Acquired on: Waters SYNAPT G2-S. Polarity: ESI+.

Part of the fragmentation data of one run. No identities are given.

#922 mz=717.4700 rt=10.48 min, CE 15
89.0591: 656
381.2381: 732
431.2654: 740
452.1073: 625
456.2971: 625
461.2671: 511
472.2910: 770
499.8168: 511
571.7811: 511
577.3683: 701
636.3990: 564
637.0651: 679
713.9482: 503
715.6657: 999

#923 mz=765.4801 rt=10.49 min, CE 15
133.0845: 170
369.2142: 178
403.2247: 154
409.2393: 170
578.3635: 148
581.5321: 156
625.8578: 146
723.4500: 160
724.5332: 148
734.1497: 314
735.1292: 203
759.0109: 187
763.8011: 152
765.4805: 999

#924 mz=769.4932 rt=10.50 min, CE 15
184.0742: 999
329.1960: 124
457.4946: 123
548.3472: 182
597.4875: 169
623.0599: 137
721.4799: 211
723.4683: 137
756.2831: 143
758.5722: 313
759.5872: 147
761.1334: 182
764.1121: 153
767.7991: 131

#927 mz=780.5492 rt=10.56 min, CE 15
146.9816: 85
184.0736: 97
465.2414: 27
575.5013: 196
576.4995: 35
597.4828: 495
598.4865: 178
599.4879: 49
654.0877: 17
721.4754: 322
722.4816: 208
723.4830: 32
760.3194: 21
780.5490: 999

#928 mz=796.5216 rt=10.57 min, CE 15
184.0731: 372
575.5020: 53
591.6151: 54
664.9227: 57
716.1490: 64
737.4435: 376
737.4561: 357
738.4501: 294
739.4454: 228
739.4636: 62
781.4962: 71
784.6721: 57
796.5103: 772
796.5250: 999

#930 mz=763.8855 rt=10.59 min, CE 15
89.0594: 982
449.9575: 655
489.2923: 682
534.3422: 736
549.3345: 884
642.1891: 675
718.8377: 655
736.4733: 621
750.4796: 824
752.8710: 999
753.4621: 682
753.6308: 742
761.8698: 999
761.9586: 797

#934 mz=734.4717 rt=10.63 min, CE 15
401.2544: 204
468.0333: 200
505.5461: 128
593.0188: 120
640.0731: 119
655.2708: 189
659.9178: 163
665.5782: 121
682.4243: 214
685.8112: 148
699.4377: 153
700.4456: 132
718.3488: 130
734.4724: 999

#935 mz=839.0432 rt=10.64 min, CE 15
430.2740: 340
483.8075: 293
567.5511: 343
588.3725: 359
609.3566: 308
616.3207: 336
771.2816: 324
802.5096: 710
823.7145: 312
826.6994: 609
827.4819: 320
835.8205: 301
837.5362: 550
839.0500: 999

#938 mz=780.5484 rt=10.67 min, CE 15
86.0970: 45
146.9821: 104
184.0739: 176
213.2400: 45
465.2338: 46
575.5010: 210
597.4825: 734
598.4904: 209
599.4883: 63
721.4738: 485
722.4775: 177
722.4922: 65
723.4780: 72
780.5464: 999

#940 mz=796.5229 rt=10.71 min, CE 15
86.0960: 74
184.0734: 597
394.2346: 37
458.2705: 35
591.8601: 49
670.1660: 37
673.5134: 76
737.4472: 365
738.4473: 154
739.4638: 70
765.1945: 36
784.9016: 36
791.6474: 42
796.5205: 999

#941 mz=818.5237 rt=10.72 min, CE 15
184.0741: 313
445.2921: 201
565.8591: 166
635.5019: 153
635.5113: 187
659.1594: 145
674.5187: 138
676.1979: 145
716.4357: 135
760.1731: 147
780.5487: 170
807.9528: 147
816.6643: 179
818.5229: 999

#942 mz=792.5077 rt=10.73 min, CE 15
89.0600: 719
184.0731: 999
323.1986: 312
359.2020: 303
559.3430: 347
560.5408: 299
574.4528: 445
623.5003: 258
632.7889: 322
691.4184: 292
753.6027: 315
777.2746: 258
780.5363: 331
787.6862: 293

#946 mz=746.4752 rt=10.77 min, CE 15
327.3751: 639
489.2999: 505
548.0103: 659
605.1681: 455
607.3827: 485
674.8146: 639
688.4283: 460
710.9353: 450
721.2885: 479
734.4382: 465
735.2607: 909
739.1596: 455
743.2747: 585
746.4684: 999

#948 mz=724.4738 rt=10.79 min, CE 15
89.0601: 792
490.5515: 568
526.3202: 550
542.4921: 542
543.4978: 999
598.0433: 640
661.1368: 586
666.4826: 585
686.4507: 749
699.5782: 677
700.0337: 713
711.7125: 864
711.8357: 731
716.7700: 725

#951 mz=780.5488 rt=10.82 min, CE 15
86.0967: 59
146.9813: 116
184.0703: 84
184.0760: 119
392.9963: 73
575.5012: 178
576.5077: 126
597.4834: 462
598.4747: 83
598.4926: 143
721.4771: 499
722.4776: 180
741.8711: 51
780.5458: 999

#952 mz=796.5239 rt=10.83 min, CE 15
89.0594: 75
184.0733: 317
585.8525: 101
674.5220: 129
734.1285: 82
737.4421: 270
737.4583: 117
738.4428: 145
738.4597: 130
773.2704: 78
774.4710: 76
782.5001: 127
794.4993: 107
796.5145: 999

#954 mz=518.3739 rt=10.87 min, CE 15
135.1191: 849
159.1173: 799
249.0647: 999
250.0696: 624
306.1307: 824
329.1943: 874
375.2185: 749
461.0408: 400
481.2827: 724

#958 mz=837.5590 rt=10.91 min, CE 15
86.0972: 280
184.0741: 999
185.0743: 180
528.6544: 122
790.2136: 146
793.2471: 154
821.0643: 162
822.0594: 224
823.0187: 132
831.8242: 273
833.6047: 163
835.5604: 144
837.5472: 172
837.5714: 154

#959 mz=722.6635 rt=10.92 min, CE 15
504.8078: 569
534.3328: 503
542.4922: 999
572.0315: 458
587.3732: 516
607.0291: 464
632.5864: 458
659.3680: 484
666.4849: 792
674.4094: 542
677.4018: 484
682.4786: 516
683.9743: 490
713.8873: 575

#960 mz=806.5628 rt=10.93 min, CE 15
146.9818: 64
184.0740: 69
601.5196: 78
623.4991: 404
624.4910: 63
624.5059: 144
625.5143: 110
747.4936: 257
748.4794: 36
748.4978: 145
749.4947: 59
749.5129: 64
802.3773: 40
806.5634: 999

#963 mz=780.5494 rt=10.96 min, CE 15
146.9825: 100
184.0751: 361
564.3389: 59
575.5068: 155
597.4860: 453
598.4886: 156
599.4901: 75
661.9216: 61
721.4728: 398
722.4665: 93
752.9552: 61
763.2364: 115
767.4977: 63
780.5494: 999

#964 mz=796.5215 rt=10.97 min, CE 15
184.0728: 699
445.2912: 184
549.6732: 224
673.5222: 311
737.4491: 706
737.4624: 202
738.4534: 377
739.4586: 364
752.8124: 311
772.6481: 199
772.7658: 233
786.5404: 320
789.3323: 315
796.5297: 999

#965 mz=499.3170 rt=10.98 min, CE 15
110.1022: 341
177.0562: 609
186.0365: 707
204.1133: 756
215.1108: 585
238.0905: 609
275.0845: 463
303.1241: 658
310.6734: 366
319.1153: 999
336.3266: 463
347.1489: 487
395.8204: 439
407.7300: 780

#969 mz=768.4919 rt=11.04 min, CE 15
89.0595: 233
133.0878: 170
184.0729: 831
185.0793: 159
432.7670: 225
521.3637: 160
640.0030: 145
724.0429: 155
735.5743: 143
748.9843: 154
752.9875: 162
756.6749: 239
761.8215: 172
768.4883: 999

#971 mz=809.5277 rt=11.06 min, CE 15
184.0739: 999
373.2205: 198
397.2472: 206
428.2504: 184
441.2529: 195
657.8925: 294
661.6614: 192
687.0838: 200
753.7725: 251
761.4561: 275
778.6713: 214
781.1712: 230
798.2770: 262
803.3124: 209

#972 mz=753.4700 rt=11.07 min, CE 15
321.2116: 362
433.2728: 341
512.0556: 382
552.8187: 727
581.8959: 404
601.8710: 425
660.0851: 324
668.0789: 319
726.6464: 450
734.1665: 341
740.9146: 370
741.3643: 349
750.2082: 471
753.4624: 999

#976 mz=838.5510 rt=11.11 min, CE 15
89.0595: 672
184.0751: 731
278.8488: 848
574.0984: 764
577.6909: 856
597.2070: 707
691.8293: 749
728.2084: 679
741.4733: 764
809.7004: 729
822.0035: 999
826.0208: 806
831.8113: 658
836.8052: 997

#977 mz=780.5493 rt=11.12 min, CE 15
279.1775: 87
525.6227: 99
597.4807: 317
598.4803: 154
614.0771: 103
721.4779: 454
722.4812: 181
723.4869: 84
728.0480: 99
756.9128: 85
770.2825: 152
770.8806: 88
772.4739: 160
780.5482: 999

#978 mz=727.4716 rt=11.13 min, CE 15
282.8448: 482
435.9231: 447
495.9006: 441
513.5179: 999
545.5424: 500
586.7015: 505
617.1313: 464
646.8883: 553
658.4765: 547
660.4632: 676
705.6618: 664
720.3716: 464
721.7646: 511
723.4396: 629

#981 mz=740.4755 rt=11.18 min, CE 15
184.0730: 593
416.5022: 556
459.9470: 556
572.0215: 999
582.3439: 537
647.9575: 556
650.4253: 562
651.3795: 656
679.6697: 593
709.6737: 556
712.6594: 556
728.6150: 562
730.6047: 550
740.4839: 675

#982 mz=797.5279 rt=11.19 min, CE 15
184.0730: 999
350.2191: 226
592.3811: 160
611.1124: 173
653.9016: 155
669.8080: 194
737.4484: 238
737.4633: 335
738.4543: 194
769.4489: 155
772.7121: 272
773.5602: 242
782.2431: 166
782.3162: 242

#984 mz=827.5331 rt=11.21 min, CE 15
184.0709: 791
287.1832: 806
287.9184: 999
577.3608: 591
626.7184: 623
632.3642: 623
747.9141: 633
796.5022: 730
812.5225: 612
812.7574: 602
814.3069: 666
821.6270: 784
823.4502: 612
825.9139: 644

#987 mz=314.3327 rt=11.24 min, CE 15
116.1063: 54
117.1108: 28
130.1259: 27
314.3322: 999

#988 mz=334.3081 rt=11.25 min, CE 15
67.0549: 881
72.0451: 392
109.0993: 353
114.0902: 431
186.9962: 529
212.8696: 999
248.2771: 431
252.1524: 353
257.8024: 450
285.0826: 411
286.7987: 607
289.7824: 588
291.2292: 509
334.3057: 646

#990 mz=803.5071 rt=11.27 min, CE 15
147.0999: 280
184.0730: 280
523.9868: 247
591.3477: 271
623.5000: 473
662.3875: 265
747.5013: 415
748.9009: 362
758.4725: 355
764.4349: 355
772.8762: 283
790.9040: 369
791.1069: 462
803.5051: 999

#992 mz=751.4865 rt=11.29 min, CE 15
478.8903: 999
500.5966: 664
642.1965: 815
658.8071: 539
659.9726: 986
667.4724: 539
708.2067: 842
708.4556: 835
710.6975: 875
720.0157: 947
724.4576: 907
731.1353: 559
733.1919: 677
751.4930: 712

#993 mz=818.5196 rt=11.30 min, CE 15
325.8760: 598
426.2626: 788
445.2682: 667
545.9426: 541
549.8397: 502
627.9868: 655
656.9391: 630
717.4437: 458
733.9581: 496
789.3560: 579
798.9084: 573
807.1985: 509
808.8478: 464
818.5161: 999

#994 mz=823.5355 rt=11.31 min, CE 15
541.3362: 278
564.0952: 247
622.7056: 322
700.2264: 247
723.2745: 374
726.7287: 243
763.4662: 259
763.5160: 274
785.7067: 497
808.5094: 439
809.5009: 367
810.7198: 264
811.5015: 350
823.5433: 999

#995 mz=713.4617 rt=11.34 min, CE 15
89.0582: 602
186.1243: 625
295.2019: 793
432.2648: 739
513.3241: 602
529.9697: 656
565.3369: 631
583.0150: 801
625.5956: 656
638.3972: 686
642.3904: 793
693.9507: 999
695.4531: 606
707.5760: 625

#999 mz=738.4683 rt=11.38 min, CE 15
454.2778: 569
595.7102: 443
627.0583: 494
631.3242: 448
634.6067: 466
679.6404: 460
691.4330: 977
708.4394: 443
710.2009: 529
711.7764: 592
726.2529: 650
728.4407: 569
738.4630: 999
738.4770: 587

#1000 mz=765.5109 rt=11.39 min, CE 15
423.2629: 599
505.8134: 999
593.5923: 707
670.5072: 623
673.9285: 615
695.6831: 607
699.4380: 584
707.8288: 569
734.4614: 861
739.4490: 646
745.6245: 723
752.8716: 576
756.3058: 646
765.5005: 961

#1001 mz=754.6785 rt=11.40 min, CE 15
387.2333: 577
479.5500: 558
565.3245: 614
579.8650: 484
626.7277: 552
662.2222: 720
705.6689: 636
710.0517: 583
718.7109: 540
723.2567: 813
723.7009: 614
741.6523: 577
746.4065: 999
752.6736: 484

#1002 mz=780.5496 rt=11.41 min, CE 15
86.0961: 178
273.1708: 160
476.8929: 282
567.5242: 209
575.1866: 255
597.4804: 426
598.4859: 224
721.4640: 196
721.4810: 389
725.3540: 175
746.4716: 176
752.1688: 162
773.1009: 209
780.5469: 999

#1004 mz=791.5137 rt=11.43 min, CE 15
184.0741: 576
466.2975: 645
514.9778: 513
527.7344: 844
544.6224: 538
628.3956: 914
687.0900: 694
767.0784: 551
773.7598: 700
775.7552: 551
778.1407: 576
779.8060: 551
782.1485: 999
791.5114: 689

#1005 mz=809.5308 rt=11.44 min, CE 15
184.0737: 999
184.0781: 328
564.1296: 219
628.7044: 263
657.9156: 216
658.6576: 227
678.2115: 245
691.4110: 213
735.8426: 543
766.2515: 211
777.6714: 245
797.0006: 248
800.1415: 229
803.4555: 229

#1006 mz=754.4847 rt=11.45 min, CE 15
403.2473: 591
576.0196: 376
634.4115: 371
640.3957: 367
659.7529: 358
684.5992: 385
723.8677: 367
724.7328: 999
726.4459: 591
738.0707: 385
746.8809: 353
750.4864: 605
752.6993: 422
752.8810: 949

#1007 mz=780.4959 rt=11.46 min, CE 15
434.0182: 496
494.9706: 357
559.5450: 415
575.4965: 329
597.4783: 999
598.4785: 625
630.0656: 352
709.9448: 348
721.4741: 533
745.2176: 379
767.7994: 506
769.4897: 361
770.4801: 469
772.3301: 442

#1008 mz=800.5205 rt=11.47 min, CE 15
563.8649: 163
571.6063: 225
605.3005: 190
663.5300: 178
667.7931: 192
745.6997: 158
762.0707: 154
769.6715: 167
777.8014: 257
781.5048: 172
788.0020: 190
791.0553: 263
799.0073: 328
800.5168: 999

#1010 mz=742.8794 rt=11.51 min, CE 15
184.0757: 586
281.1944: 537
522.3271: 549
671.9103: 999
681.0802: 647
682.2291: 508
682.4158: 577
720.2031: 485
726.8399: 924
727.1213: 682
729.4489: 670
732.6516: 832
737.1191: 543
738.2883: 577

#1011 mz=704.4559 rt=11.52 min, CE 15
184.0724: 999
184.0782: 410
346.3173: 560
625.6603: 458
654.8986: 410
656.7143: 458
662.8709: 410
679.7607: 440
693.8473: 482
694.1497: 946
694.2360: 416
696.2469: 657
699.5778: 458
702.7620: 711

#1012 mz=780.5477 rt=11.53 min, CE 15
124.9987: 219
184.0720: 400
592.3598: 236
650.6202: 363
656.4200: 300
668.6619: 251
674.9263: 286
695.9070: 204
696.4543: 216
752.8776: 338
766.9962: 206
767.4716: 395
767.9564: 221
780.5487: 999

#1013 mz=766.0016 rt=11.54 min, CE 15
151.0867: 726
184.0756: 781
263.1652: 563
512.0671: 809
558.8810: 836
593.5873: 636
608.0424: 999
653.9011: 836
718.2569: 609
720.6102: 827
745.2153: 609
748.1433: 581
748.2176: 581
757.1422: 554

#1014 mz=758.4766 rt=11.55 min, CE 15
86.0970: 74
89.0611: 43
184.0733: 999
488.0021: 40
688.3119: 41
698.0288: 58
726.0538: 57
726.2958: 61
740.8775: 41
743.7829: 69
743.8918: 57
747.4740: 56
751.4689: 58
758.4836: 124

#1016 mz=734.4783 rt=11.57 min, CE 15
349.8405: 634
522.5712: 671
554.8195: 554
578.3657: 743
592.1068: 897
629.3896: 598
644.0458: 590
680.1800: 561
719.7209: 970
723.4634: 605
724.6622: 590
725.8973: 999
728.1516: 627
730.4572: 884

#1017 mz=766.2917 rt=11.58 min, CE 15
184.0723: 842
373.2240: 406
582.1171: 563
616.6984: 397
676.1744: 754
705.1798: 497
705.1945: 391
707.1312: 558
723.4293: 475
733.6429: 524
740.9525: 402
755.2932: 470
758.3414: 999
764.4841: 392

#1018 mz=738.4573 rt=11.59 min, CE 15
417.2592: 433
497.0369: 576
543.0067: 421
563.7560: 659
618.3682: 920
659.0093: 457
665.0712: 410
708.3173: 724
714.9139: 439
718.9665: 498
725.8956: 416
727.0706: 855
731.8824: 445
738.4472: 999

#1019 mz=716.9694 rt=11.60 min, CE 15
89.0600: 669
199.0953: 581
297.9304: 694
374.7071: 826
569.5479: 627
635.8979: 702
645.9016: 710
653.5894: 842
656.9911: 999
668.8287: 594
670.0914: 768
683.6702: 594
701.4304: 636
704.1180: 801

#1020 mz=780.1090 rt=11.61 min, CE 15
184.0721: 480
413.2464: 435
503.3125: 532
505.9296: 404
574.8332: 661
592.0353: 466
597.4868: 999
598.4874: 390
679.9201: 577
720.7803: 359
721.4673: 748
732.2438: 346
767.4761: 373
777.4096: 395

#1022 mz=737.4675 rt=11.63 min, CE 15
145.1210: 607
610.6380: 467
648.0577: 596
701.4256: 639
708.5818: 999
709.0384: 666
711.9555: 607
718.9412: 473
724.0623: 580
725.8661: 554
726.0513: 435
728.9347: 865
729.5858: 424
737.4673: 583

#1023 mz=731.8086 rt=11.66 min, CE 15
89.0615: 605
397.2547: 735
490.8033: 640
553.0216: 674
605.8875: 596
615.8320: 614
650.4140: 683
667.1699: 614
669.4072: 890
671.9039: 865
693.4534: 999
720.4466: 562
721.6382: 596
723.7328: 752

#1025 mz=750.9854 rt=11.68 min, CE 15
89.0609: 578
116.1301: 349
295.1943: 322
358.2291: 329
477.9009: 999
506.8053: 375
579.5677: 375
580.9954: 429
684.0753: 362
686.4377: 456
733.4620: 335
734.2294: 362
745.5109: 382
749.4624: 362

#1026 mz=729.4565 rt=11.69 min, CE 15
186.1197: 140
549.5186: 206
563.5070: 206
649.8712: 238
683.8612: 156
686.4392: 921
687.4423: 999
687.4532: 521
688.4424: 319
688.4604: 233
717.4627: 135
722.5952: 198
724.1168: 183
729.4592: 452

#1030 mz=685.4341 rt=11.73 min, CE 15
685.4348: 999

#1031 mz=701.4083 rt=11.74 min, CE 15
184.0741: 18
193.1326: 11
383.1403: 14
439.2002: 22
495.2593: 12
495.2696: 30
513.4185: 11
551.3209: 20
564.8229: 14
585.4785: 10
604.6320: 14
607.3905: 27
663.4516: 37
701.4060: 999

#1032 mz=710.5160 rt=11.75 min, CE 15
383.1383: 132
384.1440: 169
439.2037: 245
440.2065: 332
495.2648: 415
496.2678: 999
497.2729: 145
551.3250: 158
552.3318: 597
553.3372: 156
608.3932: 532
609.3974: 205
664.4559: 828
665.4566: 253

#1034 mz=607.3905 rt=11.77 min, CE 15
327.0786: 579
328.0800: 122
383.1398: 476
384.1440: 101
439.2021: 651
440.2025: 103
440.2125: 62
495.2646: 999
496.2681: 425
497.2715: 85
551.3275: 389
552.3271: 106
607.3835: 93
607.3967: 122

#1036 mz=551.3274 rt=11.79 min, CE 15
251.0475: 38
327.0782: 999
328.0818: 170
329.0835: 44
383.1388: 782
384.1441: 170
385.1520: 27
439.2036: 810
440.2056: 216
440.2176: 39
495.2669: 896
496.2675: 377
497.2682: 103
551.3272: 202

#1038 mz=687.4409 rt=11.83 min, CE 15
271.1541: 24
296.2048: 25
371.2413: 22
424.2753: 20
463.7894: 22
575.0967: 24
591.8707: 18
623.8813: 53
653.6484: 18
673.5276: 24
673.8822: 19
674.9962: 23
685.4476: 36
687.4398: 999

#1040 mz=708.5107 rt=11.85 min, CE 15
327.0775: 131
383.1414: 213
439.2031: 428
440.2058: 126
495.2650: 999
496.2686: 337
551.3279: 545
552.3316: 245
607.3898: 549
608.3936: 219
609.3957: 67
663.4530: 737
664.4564: 343
708.5125: 117

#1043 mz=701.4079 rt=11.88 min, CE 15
184.0745: 19
470.2893: 38
495.2566: 15
501.9140: 25
551.3237: 15
584.0276: 19
607.3905: 29
629.3850: 12
663.4465: 20
663.9840: 22
669.3190: 15
671.7781: 13
690.1650: 16
701.4083: 999

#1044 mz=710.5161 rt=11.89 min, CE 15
383.1437: 185
384.1445: 210
439.2043: 293
440.2075: 440
495.2642: 450
496.2690: 999
497.2726: 214
551.3277: 221
552.3333: 585
553.3363: 209
608.3947: 898
609.3970: 184
664.4562: 968
665.4629: 386

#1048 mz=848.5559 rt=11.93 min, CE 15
86.0970: 95
184.0765: 120
625.3756: 63
647.6954: 60
694.4386: 85
709.8046: 65
789.4814: 500
790.4858: 200
790.5040: 75
791.4922: 62
808.2482: 61
837.7863: 61
840.4723: 98
848.5545: 999

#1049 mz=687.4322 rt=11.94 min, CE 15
89.0615: 285
229.8041: 342
243.1604: 285
426.9354: 404
498.3126: 275
518.3218: 280
533.6148: 659
585.1848: 347
659.4190: 363
661.3904: 441
669.7295: 285
679.9323: 415
680.1162: 301
687.4324: 999

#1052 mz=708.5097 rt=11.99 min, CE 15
327.0759: 113
383.1457: 102
439.2019: 428
495.2650: 999
496.2685: 309
551.3161: 86
551.3268: 306
552.3294: 181
607.3878: 443
608.3947: 226
663.4498: 800
664.4556: 373
665.4599: 83
708.5099: 93

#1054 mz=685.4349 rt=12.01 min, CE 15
443.5104: 91
468.3412: 71
495.8156: 91
499.5984: 134
556.0936: 91
566.1563: 73
625.3874: 125
637.3990: 70
660.4160: 86
671.0828: 86
671.7508: 78
674.9133: 103
677.9130: 333
685.4324: 999

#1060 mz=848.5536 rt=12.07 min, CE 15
303.7929: 47
554.6652: 51
576.8683: 48
705.4600: 59
732.8585: 87
751.6968: 49
783.0134: 49
789.4674: 143
789.4894: 263
790.4795: 201
791.4990: 48
796.2629: 72
796.5040: 57
848.5510: 999

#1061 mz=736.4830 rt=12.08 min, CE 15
193.1331: 545
393.9032: 416
461.7906: 292
566.3610: 497
588.6350: 578
644.1456: 308
664.1792: 486
673.4334: 351
674.9327: 351
683.4172: 551
691.2298: 999
708.4453: 362
711.4346: 319
722.7252: 432

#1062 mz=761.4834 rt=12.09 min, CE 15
184.0701: 667
184.0760: 999
343.2107: 560
424.2486: 604
614.6310: 477
626.8715: 547
650.4275: 503
692.6166: 675
752.8019: 929
755.0319: 744
755.2540: 637
758.0969: 439
761.4724: 591
761.4886: 484

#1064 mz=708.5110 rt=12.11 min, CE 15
327.0784: 161
383.1410: 207
439.2003: 668
440.2142: 122
495.2655: 999
496.2648: 375
551.3260: 479
552.3351: 141
607.3932: 239
608.3892: 261
663.4467: 556
663.4655: 197
664.4585: 222
677.1418: 146

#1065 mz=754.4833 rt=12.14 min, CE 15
472.2609: 648
474.2908: 483
486.2983: 999
547.8306: 384
569.8540: 682
592.6157: 496
594.6384: 510
597.8975: 417
612.3406: 529
616.1473: 682
704.4405: 516
725.7510: 397
739.2708: 397
740.9561: 417

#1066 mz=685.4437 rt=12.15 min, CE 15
227.1284: 108
367.2264: 101
492.2879: 106
520.3160: 135
558.6772: 143
569.8701: 103
599.6176: 165
621.7387: 150
628.2294: 394
634.4059: 128
646.6735: 128
656.0687: 106
674.8299: 106
685.4376: 999

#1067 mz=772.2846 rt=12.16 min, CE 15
86.0974: 97
184.0732: 999
422.2561: 86
554.3592: 94
555.7208: 104
649.5177: 206
650.5105: 132
685.4169: 93
733.7885: 84
737.8694: 92
745.9611: 120
763.8017: 102
767.4659: 85
767.6461: 84

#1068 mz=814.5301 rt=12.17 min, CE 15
184.0745: 999
185.0760: 290
504.1046: 100
509.3385: 105
522.9816: 106
619.0314: 217
633.9053: 153
640.7352: 164
696.4168: 106
707.4504: 101
735.9916: 105
738.4526: 100
794.2643: 108
808.5056: 116

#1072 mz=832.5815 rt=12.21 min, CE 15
146.9841: 103
184.0743: 296
185.0764: 61
341.3038: 87
588.1173: 74
649.5163: 874
650.5036: 69
650.5179: 220
651.5243: 70
755.6213: 76
773.5110: 416
774.5107: 178
775.5283: 56
832.5778: 999

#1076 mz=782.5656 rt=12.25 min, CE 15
184.0740: 556
185.0798: 164
577.5148: 259
599.4891: 154
599.5051: 334
600.5043: 120
722.2773: 116
723.4736: 107
723.4883: 295
724.4948: 122
724.5104: 136
762.0380: 119
766.0375: 117
782.5623: 999

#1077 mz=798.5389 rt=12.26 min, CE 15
162.9566: 130
184.0730: 592
493.6738: 132
510.8327: 144
615.9160: 154
657.9303: 168
711.4374: 170
727.9663: 142
739.4634: 823
740.4660: 503
754.2154: 208
774.8383: 130
785.1677: 188
798.5356: 999

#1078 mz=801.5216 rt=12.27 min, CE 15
86.0985: 279
184.0741: 999
417.2458: 224
461.5304: 207
573.6794: 162
619.4726: 263
630.0972: 154
663.1675: 185
675.3986: 178
690.0960: 246
706.7805: 152
743.4510: 167
792.0070: 207
801.5209: 213

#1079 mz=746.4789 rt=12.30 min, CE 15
86.0962: 807
184.0707: 747
184.0783: 610
314.3805: 483
388.2416: 516
474.9620: 430
570.0994: 370
573.1496: 390
646.6517: 715
647.4078: 390
673.4446: 404
730.2238: 470
735.0684: 999
737.0105: 635

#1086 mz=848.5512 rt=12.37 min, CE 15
184.0723: 101
327.1160: 111
599.5020: 228
722.7784: 110
723.4991: 130
780.5385: 110
782.5641: 610
783.5771: 311
789.4778: 564
790.4700: 125
790.4958: 147
822.7449: 110
848.5416: 397
848.5601: 999

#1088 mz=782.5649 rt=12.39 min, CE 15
89.0608: 37
146.9812: 63
184.0741: 223
184.0779: 75
564.8237: 34
577.5198: 199
578.5204: 89
599.4892: 143
599.5054: 293
600.5076: 134
711.8580: 38
723.4924: 290
724.4922: 147
782.5652: 999

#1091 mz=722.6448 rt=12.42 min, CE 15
388.2505: 708
534.1273: 631
547.3466: 737
567.3083: 621
577.5164: 679
578.1635: 961
609.6464: 572
621.3833: 572
643.0694: 737
644.5859: 863
647.7371: 582
685.4394: 791
715.6967: 999
721.1086: 640
